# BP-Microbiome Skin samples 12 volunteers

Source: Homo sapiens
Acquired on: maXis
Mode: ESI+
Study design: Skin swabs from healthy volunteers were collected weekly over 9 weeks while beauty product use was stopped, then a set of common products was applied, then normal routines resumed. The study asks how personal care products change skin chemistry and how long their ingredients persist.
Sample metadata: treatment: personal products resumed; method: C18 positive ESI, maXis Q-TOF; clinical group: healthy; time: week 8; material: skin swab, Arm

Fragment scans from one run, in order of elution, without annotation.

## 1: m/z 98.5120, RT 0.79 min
| m/z | rel. int. |
|---|---|
| 87.003 | 100 |
| 88.019 | 59 |
| 90.111 | 36 |

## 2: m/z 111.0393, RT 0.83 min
| m/z | rel. int. |
|---|---|
| 79.017 | 58 |
| 87.003 | 69 |
| 92.945 | 49 |
| 92.985 | 58 |
| 93.008 | 23 |
| 99.012 | 100 |
| 111.042 | 78 |

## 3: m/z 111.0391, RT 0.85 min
| m/z | rel. int. |
|---|---|
| 74.974 | 99 |
| 87.002 | 85 |
| 96.005 | 94 |
| 99.013 | 100 |
| 109.038 | 100 |

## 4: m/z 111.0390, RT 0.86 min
| m/z | rel. int. |
|---|---|
| 87.104 | 31 |
| 96.009 | 100 |
| 97.930 | 24 |
| 99.066 | 30 |
| 99.990 | 11 |
| 100.014 | 47 |
| 102.922 | 23 |
| 105.015 | 53 |
| 108.019 | 60 |

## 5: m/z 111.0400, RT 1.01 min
| m/z | rel. int. |
|---|---|
| 78.000 | 41 |
| 87.002 | 58 |
| 96.012 | 70 |
| 99.012 | 100 |

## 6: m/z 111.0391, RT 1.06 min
| m/z | rel. int. |
|---|---|
| 82.022 | 55 |
| 87.003 | 56 |
| 97.029 | 44 |
| 98.109 | 32 |
| 99.012 | 100 |
| 111.040 | 54 |

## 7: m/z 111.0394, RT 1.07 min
| m/z | rel. int. |
|---|---|
| 87.006 | 100 |
| 91.918 | 22 |
| 96.999 | 13 |
| 97.031 | 43 |
| 99.019 | 62 |
| 108.034 | 17 |

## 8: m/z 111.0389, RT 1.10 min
| m/z | rel. int. |
|---|---|
| 87.004 | 81 |
| 88.023 | 100 |
| 90.947 | 76 |
| 96.009 | 96 |
| 99.014 | 94 |
| 105.011 | 88 |

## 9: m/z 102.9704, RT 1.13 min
| m/z | rel. int. |
|---|---|
| 79.019 | 100 |
| 98.004 | 48 |

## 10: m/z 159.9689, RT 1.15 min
| m/z | rel. int. |
|---|---|
| 97.967 | 62 |
| 113.962 | 100 |
| 125.985 | 51 |
| 131.969 | 55 |
| 141.054 | 59 |
| 141.089 | 77 |
| 141.955 | 42 |
| 141.972 | 40 |
| 141.988 | 64 |
| 143.995 | 48 |

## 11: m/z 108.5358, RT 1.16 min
| m/z | rel. int. |
|---|---|
| 87.004 | 42 |
| 98.512 | 100 |
| 99.141 | 10 |
| 105.007 | 14 |
| 106.520 | 13 |

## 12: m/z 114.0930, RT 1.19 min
| m/z | rel. int. |
|---|---|
| 88.023 | 48 |
| 92.908 | 8 |
| 114.092 | 100 |
